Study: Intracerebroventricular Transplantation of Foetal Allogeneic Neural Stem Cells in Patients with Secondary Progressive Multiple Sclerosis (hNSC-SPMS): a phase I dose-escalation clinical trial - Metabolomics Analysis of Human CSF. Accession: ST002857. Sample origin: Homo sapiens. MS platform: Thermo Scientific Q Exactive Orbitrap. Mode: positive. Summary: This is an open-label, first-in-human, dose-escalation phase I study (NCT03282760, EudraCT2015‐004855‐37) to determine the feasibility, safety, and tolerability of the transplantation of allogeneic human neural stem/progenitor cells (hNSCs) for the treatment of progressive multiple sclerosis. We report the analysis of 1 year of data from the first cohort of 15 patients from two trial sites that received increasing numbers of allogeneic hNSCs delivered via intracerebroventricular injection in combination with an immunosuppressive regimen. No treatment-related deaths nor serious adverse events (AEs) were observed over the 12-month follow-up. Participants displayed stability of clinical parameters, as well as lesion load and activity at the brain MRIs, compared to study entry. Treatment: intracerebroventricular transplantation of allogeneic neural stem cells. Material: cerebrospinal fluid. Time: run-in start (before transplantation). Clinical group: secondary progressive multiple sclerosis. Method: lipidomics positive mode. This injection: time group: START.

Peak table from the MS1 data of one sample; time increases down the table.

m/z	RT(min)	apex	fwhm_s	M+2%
536.1651	1.84	2.2e5	6	-
308.0254	1.84	1.6e5	18	-
610.2381	1.84	1.4e5	5	-
266.9895	1.84	1.3e5	9	-
345.0673	1.84	1.2e5	20	-
169.1697	1.84	6.8e4	42	-
139.9877	1.84	5.2e4	44	-
168.1017	1.84	4.4e4	14	-
522.3553	1.86	1.8e5	6	-
422.1336	1.86	1.7e5	6	-
399.1776	1.86	8.4e4	7	-
167.1541	1.86	4.5e4	15	-
405.1061	1.88	2.8e5	7	-
371.2983	1.88	1.9e5	12	-
370.8975	1.88	1.9e5	7	-
385.2429	1.88	1.8e5	9	-
265.0194	1.88	8.7e4	6	-
230.0005	1.90	2.8e5	12	-
133.0133	1.90	2.3e5	9	-
266.0866	1.90	2.2e5	7	-
152.0234	1.90	1.9e5	9	-
303.2526	1.90	1.8e5	6	-
511.1866	1.90	1.7e5	7	-
208.0397	1.90	1.4e5	18	-
536.2198	1.90	1.1e5	7	-
482.4044	1.90	1.1e5	18	-
235.1176	1.90	1.0e5	7	-
271.0655	1.90	1.0e5	12	-
171.0313	1.90	9.3e4	7	-
438.6140	1.90	8.2e4	6	-
194.0473	1.90	7.6e4	10	-
203.0874	1.90	6.6e4	30	-
255.1075	1.90	6.6e4	5	-
266.0691	1.92	2.6e5	13	-
252.0346	1.92	2.4e5	9	-
285.0266	1.92	2.3e5	7	-
213.0607	1.92	2.3e5	9	-
212.0806	1.92	2.3e5	9	-
171.0137	1.92	2.2e5	7	-
535.1993	1.92	2.1e5	4	-
303.0547	1.92	1.9e5	9	-
170.0340	1.92	1.8e5	6	-
230.9980	1.92	1.8e5	7	-
230.9805	1.92	1.7e5	12	-
287.0966	1.92	1.7e5	12	-
239.0758	1.92	1.7e5	10	-
177.1252	1.92	1.7e5	7	-
153.0032	1.92	1.6e5	7	-
345.1014	1.92	1.5e5	6	-
288.0792	1.92	1.5e5	7	-
192.9797	1.92	1.5e5	10	-
632.1516	1.92	1.3e5	6	-
181.0709	1.92	1.3e5	7	-
147.0623	1.92	1.3e5	16	-
134.6393	1.92	1.2e5	9	-
270.0682	1.92	1.2e5	15	-
433.0833	1.92	1.2e5	9	-
253.0165	1.92	1.2e5	7	-
193.0500	1.92	1.2e5	7	-
268.0890	1.92	1.2e5	12	-
289.0760	1.92	1.2e5	12	-
194.0298	1.92	1.2e5	7	-
254.0139	1.92	1.1e5	10	-
253.9963	1.92	1.1e5	11	-
327.0565	1.92	1.0e5	16	-
267.9978	1.92	1.0e5	11	-
178.4754	1.92	8.4e4	5	-
291.0379	1.92	8.0e4	6	-
295.1751	1.92	7.6e4	7	-
247.0117	1.92	6.3e4	7	-
522.2040	1.94	1.4e5	11	-
335.2938	1.94	1.1e5	12	-
644.1888	1.94	8.0e4	6	-
203.0762	1.94	7.0e4	11	-
709.1477	1.96	2.1e5	5	-
410.3740	1.98	2.8e5	9	-
401.0754	1.98	2.6e5	7	-
561.0968	1.98	2.5e5	6	-
547.1181	1.98	2.5e5	6	-
326.9650	1.98	2.5e5	6	-
523.0688	1.98	2.0e5	5	-
374.3020	1.98	1.8e5	10	-
344.9765	1.98	1.7e5	5	-
382.0434	1.98	1.7e5	7	-
324.9857	1.98	1.5e5	16	-
616.1207	1.98	1.3e5	11	-
361.0066	1.98	1.0e5	9	-
433.0472	1.98	9.5e4	5	-
357.2998	1.98	8.8e4	12	-
438.3788	1.98	8.0e4	9	-
473.2649	1.98	6.8e4	21	-
263.2366	2.00	2.6e5	6	-
491.1252	2.00	1.3e5	9	-
589.3267	2.02	2.6e5	6	-
471.0596	2.02	1.5e5	7	-
531.2735	2.02	1.4e5	6	-
420.3310	2.02	6.5e4	12	-
245.2260	2.02	6.4e4	7	-
570.1694	2.02	5.7e4	6	-
643.2107	2.04	2.6e5	5	-
655.1323	2.06	1.8e5	5	-
392.1091	2.06	1.0e5	5	-
524.3714	2.08	9.8e4	7	-
452.3941	2.08	7.7e4	9	-
299.2572	2.08	6.1e4	7	-
198.2042	2.08	5.4e4	7	-
171.1489	2.08	4.1e4	10	-
387.3098	2.10	2.5e5	7	-
427.3028	2.10	1.2e5	7	-
674.4619	2.12	1.3e5	6	-
542.1021	2.12	6.3e4	7	-
297.2783	2.12	5.9e4	6	-
778.2099	2.14	2.5e5	6	-
573.1467	2.14	2.4e5	6	-
257.2664	2.14	1.5e5	20	-
281.0424	2.17	2.6e5	14	-
449.3359	2.17	2.5e5	6	-
554.5345	2.17	2.4e5	7	-
267.9978	2.17	2.0e5	7	-
370.8988	2.17	1.5e5	12	-
563.1649	2.17	1.4e5	6	-
269.9774	2.17	1.3e5	7	-
325.0211	2.17	1.3e5	5	-
612.2160	2.17	1.3e5	7	-
354.2845	2.17	1.1e5	85	-
319.2993	2.17	1.0e5	9	-
329.0353	2.17	1.0e5	30	-
619.1401	2.17	9.5e4	9	-
248.0524	2.17	8.0e4	5	-
148.0650	2.17	7.4e4	23	-
581.1143	2.19	2.7e5	14	28
584.1551	2.19	2.7e5	9	-
339.0381	2.19	1.8e5	6	-
610.2383	2.19	1.3e5	10	-
489.2247	2.19	1.2e5	14	-
283.0391	2.19	7.5e4	11	-
423.2139	2.21	2.6e5	6	-
483.2714	2.21	2.6e5	6	-
369.2395	2.21	2.4e5	7	-
304.2611	2.21	2.4e5	6	-
475.0020	2.21	2.3e5	7	-
435.2563	2.21	2.3e5	12	-
743.5483	2.21	2.2e5	7	-
265.2523	2.21	2.2e5	9	-
239.2366	2.21	1.9e5	7	-
441.2253	2.21	1.6e5	9	-
473.3327	2.21	1.4e5	6	-
656.1946	2.21	1.3e5	5	-
435.2689	2.21	1.3e5	12	-
507.0651	2.21	1.3e5	6	-
381.1664	2.21	1.2e5	11	-
471.2139	2.21	1.1e5	9	-
598.1357	2.21	8.7e4	9	-
244.1026	2.23	4.4e4	17	-
697.0934	2.25	1.9e5	4	-
731.1667	2.25	1.6e5	5	-
644.1879	2.27	1.3e5	7	-
408.1168	2.27	7.7e4	45	-
221.0843	2.27	5.8e4	15	-
238.0777	2.29	2.1e5	5	-
181.0709	2.29	1.8e5	6	-
506.0873	2.29	1.7e5	14	-
239.0759	2.29	1.6e5	11	-
498.1670	2.29	1.6e5	5	-
522.2044	2.29	1.5e5	7	-
374.0796	2.29	1.3e5	10	-
521.1171	2.29	1.0e5	9	-
163.0602	2.29	1.0e5	11	-
311.0974	2.29	9.5e4	10	-
489.0549	2.29	7.8e4	14	-
545.0796	2.31	1.6e5	7	-
709.1442	2.31	1.3e5	6	-
379.2817	2.31	9.8e4	10	-
269.2474	2.31	3.5e4	53	-
947.2343	2.33	2.4e5	4	-
523.0680	2.33	1.8e5	7	-
567.1177	2.33	1.7e5	7	-
491.1253	2.33	1.5e5	7	-
627.1618	2.33	1.4e5	6	-
419.0852	2.33	1.3e5	6	-
433.0825	2.33	1.3e5	7	-
419.3152	2.33	1.2e5	10	-
616.1210	2.33	1.2e5	7	-
711.1434	2.33	8.4e4	5	-
287.0967	2.33	4.4e4	7	-
605.1778	2.35	2.9e5	7	53
401.0753	2.35	2.7e5	7	-
326.9646	2.35	2.6e5	7	-
561.0989	2.35	2.2e5	7	-
475.1851	2.35	1.9e5	7	-
344.9762	2.35	1.9e5	6	-
694.1357	2.35	1.6e5	11	-
433.0475	2.35	1.5e5	7	-
684.2337	2.35	1.5e5	5	-
433.0652	2.35	1.2e5	10	-
361.0070	2.35	1.0e5	6	-
415.3410	2.35	9.7e4	7	-
343.0137	2.35	9.5e4	12	-
655.1024	2.35	9.0e4	11	-
656.1040	2.35	8.4e4	10	-
383.0442	2.35	5.8e4	11	-
621.1572	2.35	5.3e4	6	-
698.2732	2.37	9.5e4	6	-
655.1313	2.39	2.7e5	6	43
783.1882	2.39	2.4e5	5	-
334.3102	2.39	8.0e4	12	-
436.2319	2.39	3.8e4	10	-
251.2003	2.41	4.7e4	22	-
684.2577	2.43	5.5e4	10	-
739.6050	2.45	1.8e5	4	-
457.2834	2.45	1.3e5	6	-
397.2712	2.45	1.0e5	6	-
376.3418	2.45	1.0e5	8	-
463.2868	2.45	8.4e4	6	-
711.4934	2.47	2.0e5	4	-
597.1141	2.47	9.3e4	33	-
747.1523	2.47	4.6e4	27	-
412.0937	2.47	3.6e4	26	-
596.2231	2.50	1.9e5	6	36
589.1211	2.50	1.4e5	5	-
619.0970	2.50	9.0e4	6	-
247.0040	2.50	9.0e4	53	-
598.1136	2.50	6.6e4	16	-
173.1285	2.50	6.2e4	70	-
448.3499	2.50	4.4e4	8	-
673.1968	2.52	2.8e5	6	-
580.1052	2.52	1.7e5	9	-
651.1020	2.52	1.7e5	6	61
491.0347	2.52	1.6e5	8	-
507.1566	2.52	1.5e5	8	-
507.0664	2.52	1.4e5	8	-
579.1959	2.52	1.3e5	6	-
700.2511	2.52	1.1e5	5	-
567.1237	2.52	9.4e4	8	-
563.1641	2.52	6.7e4	10	-
228.1595	2.52	4.3e4	52	-
895.2742	2.54	1.7e5	5	-
429.2400	2.54	1.5e5	11	-
436.3420	2.54	8.4e4	13	-
261.1483	2.54	8.3e4	10	-
840.1558	2.54	7.6e4	10	73
803.5422	2.54	7.1e4	5	-
492.4048	2.54	6.7e4	8	-
651.1447	2.56	1.4e5	8	-
773.2913	2.56	1.2e5	4	-
913.1971	2.56	1.1e5	9	-
914.1955	2.56	1.0e5	8	-
772.2907	2.56	1.0e5	9	-
696.0960	2.56	7.0e4	5	-
190.0497	2.56	4.4e4	5	-
955.2220	2.56	4.3e4	8	-
454.2927	2.56	4.0e4	10	-
464.3733	2.56	3.7e4	14	-
259.1902	2.58	6.7e4	6	-
673.1138	2.58	6.1e4	9	-
526.4316	2.58	2.8e4	135	-
508.1899	2.60	5.3e4	5	-
495.2695	2.60	3.6e4	8	-
790.2470	2.64	1.9e5	6	59
831.2741	2.64	1.1e5	4	-
312.3260	2.64	5.4e4	11	-
262.9816	2.64	5.0e4	50	-
329.0067	2.64	3.7e4	23	-
634.1476	2.64	3.5e4	9	-
669.1538	2.66	1.5e5	9	50
321.3152	2.66	1.4e5	8	-
647.1651	2.66	1.1e5	6	-
758.5698	2.66	8.9e4	5	-
782.5690	2.66	7.6e4	4	-
396.3947	2.66	3.8e4	8	-
797.1610	2.69	1.5e5	6	74
741.1948	2.69	1.4e5	6	-
742.1955	2.69	1.3e5	5	-
804.2635	2.69	8.3e4	6	-
670.2426	2.69	6.0e4	12	-
368.4250	2.69	4.1e4	14	-
241.2162	2.69	3.2e4	69	-
399.3468	2.69	2.4e4	35	-
273.1673	2.69	2.4e4	17	-
297.2425	2.69	2.3e4	25	-
419.3155	2.71	1.5e5	10	-
780.1900	2.71	1.3e5	9	-
896.2569	2.71	6.3e4	5	-
728.1421	2.71	2.5e4	5	-
344.9849	2.71	2.4e4	8	-
305.1101	2.71	2.1e4	33	-
441.2968	2.71	2.1e4	5	-
552.1969	2.73	4.3e4	7	-
247.1665	2.73	2.6e4	65	-
171.1129	2.73	2.5e4	78	-
541.1461	2.73	2.0e4	9	-
146.1176	2.73	1.9e4	9	-
614.1638	2.75	5.5e4	12	-
433.3313	2.75	4.4e4	10	-
760.5848	2.77	2.4e5	7	-
366.3732	2.77	1.1e5	12	-
803.2063	2.77	9.1e4	8	48
745.1535	2.77	7.7e4	14	-
768.1363	2.77	5.1e4	9	-
711.4941	2.79	2.2e5	7	-
670.4673	2.79	7.5e4	5	-
767.1357	2.79	6.3e4	9	-
206.1752	2.79	1.9e4	5	-
786.5999	2.82	3.4e4	5	-
261.1307	2.82	2.2e4	57	-
447.3470	2.84	1.7e5	10	-
912.1968	2.84	1.6e5	8	69
953.2235	2.84	9.9e4	9	80
505.4004	2.84	4.2e4	9	-
340.3577	2.84	3.1e4	5	-
195.0874	2.84	2.0e4	16	-
703.5749	2.90	1.3e5	7	-
686.1846	2.90	1.2e5	9	-
685.1863	2.90	1.2e5	9	-
687.1838	2.90	9.3e4	9	-
325.0233	2.90	2.3e4	40	-
790.2478	2.92	2.0e5	5	52
721.5068	2.92	1.9e5	8	-
831.2745	2.92	1.4e5	5	54
667.1764	2.92	1.3e5	7	-
707.1689	2.92	1.1e5	9	52
655.1943	2.92	9.5e4	8	34
739.5257	2.92	8.5e4	7	-
750.5585	2.92	7.9e4	7	-
563.0746	2.92	6.7e4	9	-
179.0765	2.92	5.5e4	48	-
732.5535	2.95	5.5e4	5	-
353.2666	2.95	2.4e4	60	-
758.5695	2.97	1.3e5	7	-
782.5689	2.97	1.3e5	7	-
246.1371	2.97	1.0e5	65	-
199.0756	2.97	3.6e4	59	-
551.6323	2.97	2.8e4	7	-
222.0051	2.97	2.5e4	33	-
146.1177	2.97	1.8e4	10	-
852.2292	2.99	2.6e5	7	67
221.1235	2.99	2.5e5	66	-
998.2888	2.99	2.1e5	7	-
893.2558	2.99	1.6e5	7	62
817.1932	2.99	6.9e4	7	57
195.0541	2.99	3.4e4	53	-
227.1060	2.99	2.6e4	31	-
163.0635	2.99	2.5e4	38	-
237.0647	2.99	2.3e4	39	-
328.0907	2.99	2.3e4	29	-
284.0466	2.99	2.2e4	33	-
999.2895	3.01	2.2e5	7	48
1039.3153	3.01	2.1e5	7	98
784.5843	3.01	7.2e4	5	-
140.9858	3.01	3.7e4	68	-
261.1550	3.01	3.7e4	50	-
394.3460	3.01	3.3e4	8	-
198.9891	3.01	2.8e4	44	-
327.0951	3.01	2.6e4	33	-
258.9977	3.01	2.5e4	27	-
166.0515	3.01	2.3e4	35	-
202.0562	3.01	1.6e4	16	-
345.1246	3.03	2.4e5	39	-
319.0554	3.03	7.1e4	37	-
241.0360	3.03	6.5e4	43	-
367.0703	3.03	5.9e4	33	-
260.0808	3.03	3.5e4	55	-
167.0486	3.03	2.8e4	44	-
300.0243	3.03	2.4e4	27	-
319.0917	3.03	2.4e4	29	-
162.0666	3.03	2.2e4	33	-
282.0136	3.03	2.1e4	25	-
240.9865	3.03	2.1e4	25	-
242.1238	3.03	1.6e4	9	-
263.1342	3.06	7.2e4	62	-
216.0909	3.06	4.5e4	48	-
201.0973	3.06	4.0e4	51	-
322.9901	3.06	3.5e4	43	-
219.0541	3.06	3.3e4	39	-
176.9831	3.06	3.2e4	57	-
206.0275	3.06	2.5e4	31	-
285.0664	3.06	2.1e4	31	-
169.1337	3.06	2.1e4	8	-
810.6005	3.08	8.5e4	8	-
1072.3079	3.08	8.4e4	5	101
1113.3345	3.08	8.1e4	5	108
786.6007	3.08	8.0e4	7	-
303.0777	3.08	7.9e4	35	30
301.0448	3.08	6.0e4	33	-
241.1227	3.08	3.7e4	46	-
348.0988	3.08	1.9e4	18	-
285.2426	3.08	1.9e4	17	-
181.0146	3.08	1.9e4	26	-
338.9680	3.08	1.6e4	9	-
219.0302	3.10	1.0e5	60	-
245.1411	3.10	1.0e5	44	-
218.1065	3.10	9.0e4	55	-
220.0945	3.10	6.2e4	44	-
347.1215	3.10	6.1e4	35	-
260.1535	3.10	5.3e4	46	-
223.1212	3.10	3.6e4	56	-
383.0475	3.10	3.4e4	48	-
362.1042	3.10	3.2e4	33	-
834.2192	3.10	2.6e4	5	-
186.0856	3.10	1.9e4	25	-
